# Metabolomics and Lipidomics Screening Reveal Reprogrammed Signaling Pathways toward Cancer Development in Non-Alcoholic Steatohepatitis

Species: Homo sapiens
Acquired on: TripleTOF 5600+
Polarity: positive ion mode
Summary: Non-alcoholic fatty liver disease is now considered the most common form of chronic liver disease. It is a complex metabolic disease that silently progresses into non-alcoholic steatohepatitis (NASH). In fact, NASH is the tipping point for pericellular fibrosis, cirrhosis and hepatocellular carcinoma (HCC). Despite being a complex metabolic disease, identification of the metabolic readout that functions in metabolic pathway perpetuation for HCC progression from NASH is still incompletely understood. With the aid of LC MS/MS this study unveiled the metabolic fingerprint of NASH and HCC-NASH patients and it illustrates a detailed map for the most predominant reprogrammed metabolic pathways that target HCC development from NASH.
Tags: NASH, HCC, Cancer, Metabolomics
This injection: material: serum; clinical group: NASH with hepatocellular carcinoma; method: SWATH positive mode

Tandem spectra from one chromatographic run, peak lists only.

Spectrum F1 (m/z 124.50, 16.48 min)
ProductMz	55.0549	58.0381	58.0650	59.0491	59.0743	65.0380	66.0441	69.0718	72.0815	73.0650	77.0373	78.0396	79.0557	83.0473	84.9580	91.0533	93.0577	100.0771	106.0659	107.0703	108.0837	109.0102	113.1069	114.0960	118.0869	119.0931	121.0294	122.0952
Intensity	6	5	58	29	13	24	5	4	13	22	6	5	7	4	4	9	13	7	4	11	16	5	5	10	100	5	17	10

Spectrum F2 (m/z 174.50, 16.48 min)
ProductMz	55.0543	65.0387	73.0662	77.0388	81.0698	89.0613	93.0656	94.0673	112.8960	115.0550	121.0287	130.0687	133.0644	135.0450	135.1007	149.0229	150.0272	150.1315	151.0867	152.1443	153.0935	157.0920	158.1545	163.0359	163.1310	167.0726	170.0958	171.1142
Intensity	29	17	29	18	19	18	18	17	17	17	23	26	23	49	27	97	25	23	20	22	22	17	100	17	19	19	21	17

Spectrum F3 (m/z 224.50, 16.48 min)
ProductMz	55.0531	57.0686	69.0687	79.0548	91.0518	93.0677	95.0835	111.1178	121.0260	121.0996	129.0649	139.1099	145.1005	149.0217	159.0643	165.0546	173.0810	175.1470	177.1271	199.1323	205.1566	206.1603	207.1665	214.0901	217.1086	219.1670	220.1783	222.1080
Intensity	15	16	23	15	16	20	19	20	14	16	26	15	25	100	26	21	15	13	28	23	89	14	19	16	19	22	30	14

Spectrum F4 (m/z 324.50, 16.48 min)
ProductMz	114.8905	133.0998	143.0840	199.1619	217.1934	239.1944	263.2256	265.2172	277.2182	279.1893	279.2329	281.2465	289.2259	293.2157	295.2283	301.1474	304.3001	305.2031	307.1856	307.2586	309.2115	311.2312	312.3290	314.3420	317.1168	318.2983	320.2924	322.3045
Intensity	31	32	36	35	36	39	54	43	35	36	36	100	32	46	36	31	56	39	41	34	56	40	78	37	75	51	33	32

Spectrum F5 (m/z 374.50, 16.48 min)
ProductMz	133.1015	135.1166	147.1168	149.0237	149.1325	161.1313	175.1467	195.1399	201.1648	215.1804	220.1698	257.0775	257.2263	339.2541	351.2031	353.1532	353.2048	355.0719	355.2249	356.2545	357.2798	358.2842	359.2710	361.2306	365.1892	365.2798	371.2763	372.3038
Intensity	7	14	7	22	7	7	6	7	6	5	11	6	7	13	11	6	8	9	7	7	100	41	12	6	8	7	24	22

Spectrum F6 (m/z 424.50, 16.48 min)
ProductMz	185.1160	221.0821	297.2436	339.2701	341.0187	357.2770	358.2849	359.2768	367.2542	375.2904	387.1883	393.2896	398.2630	401.2195	403.2458	407.2754	409.1474	409.2074	409.3100	410.3198	411.2618	413.1749	414.3018	415.1227	415.2338	415.3116	416.3096	421.3094
Intensity	10	8	8	11	8	100	29	11	8	15	10	8	8	9	14	11	10	13	12	11	11	10	9	9	7	12	18	9

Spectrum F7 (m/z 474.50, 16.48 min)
ProductMz	147.0641	184.0730	221.0841	337.2722	338.2770	341.0157	342.0212	343.0149	369.1196	411.2901	429.0863	430.0877	431.0877	445.1212	446.1246	447.1215	449.2841	453.1719	453.2311	455.1930	455.2865	457.2598	459.1736	461.2289	462.1596	465.3267	466.3132	469.3327
Intensity	29	67	30	74	22	79	24	24	28	24	63	33	31	100	35	27	29	26	43	22	37	21	26	34	43	26	36	24

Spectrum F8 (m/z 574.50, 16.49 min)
ProductMz	283.1759	441.1034	499.2250	521.2468	535.3904	551.3206	552.3479	553.3041	555.1841	555.3053	556.1804	557.1926	557.3273	558.1755	558.3002	559.2001	559.2976	560.1969	560.3021	561.2151	561.3148	562.3297	563.3428	564.3373	565.2941	567.2936	568.2634	569.2916
Intensity	7	9	21	7	6	7	8	6	53	7	16	13	9	7	100	45	32	16	15	6	14	9	19	6	7	10	7	7

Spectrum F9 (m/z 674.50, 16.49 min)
ProductMz	429.0860	521.1373	537.1157	557.1632	610.1436	611.1464	614.1806	615.1785	616.1780	617.1805	618.1830	619.1851	638.1531	639.1585	652.1336	654.1337	655.1301	656.1546	657.3311	659.3132	661.1708	661.3953	662.1713	662.3852	665.2463	671.2980	672.1404	674.5059
Intensity	3	3	4	4	13	4	8	3	100	46	12	3	11	5	4	35	13	3	3	4	4	5	3	2	3	4	9	7

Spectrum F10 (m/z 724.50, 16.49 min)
ProductMz	610.1391	611.1454	616.1816	617.1836	654.1435	655.1371	656.1425	673.1544	674.1575	675.0854	676.1303	677.1001	692.0781	700.1314	701.1423	701.3777	702.1521	703.3193	705.4222	707.4210	708.4088	709.4213	711.4321	715.3144	715.4133	719.3161	720.3344	721.3383
Intensity	8	21	30	15	16	100	24	23	10	8	10	8	10	12	54	10	19	15	19	8	9	20	8	8	11	9	11	12

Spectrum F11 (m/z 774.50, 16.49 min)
ProductMz	355.0689	357.2784	358.2770	616.1790	617.1855	618.1969	752.4434	753.2547	753.4191	754.4489	755.4336	756.3456	757.3837	758.2200	759.2208	760.2181	760.4657	761.0923	761.2235	761.4310	762.4427	765.5311	767.4241	768.4742	769.4586	770.4205	770.5010	772.5354
Intensity	21	81	19	100	42	18	27	17	19	18	23	26	15	39	42	27	21	14	31	26	15	16	41	14	23	15	20	17

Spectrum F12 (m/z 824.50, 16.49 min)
ProductMz	357.2841	429.3694	431.2570	616.1752	617.1816	751.0703	785.5760	786.5921	792.9537	801.3947	801.4606	802.3902	803.3693	804.4516	805.3882	807.4914	811.4009	812.4706	813.4935	815.4863	816.4551	816.5769	817.4572	819.4353	820.4061	821.4242	822.3771	822.4493
Intensity	21	22	59	100	53	19	58	43	22	20	21	22	20	35	40	25	33	19	23	18	32	40	27	67	44	18	19	23
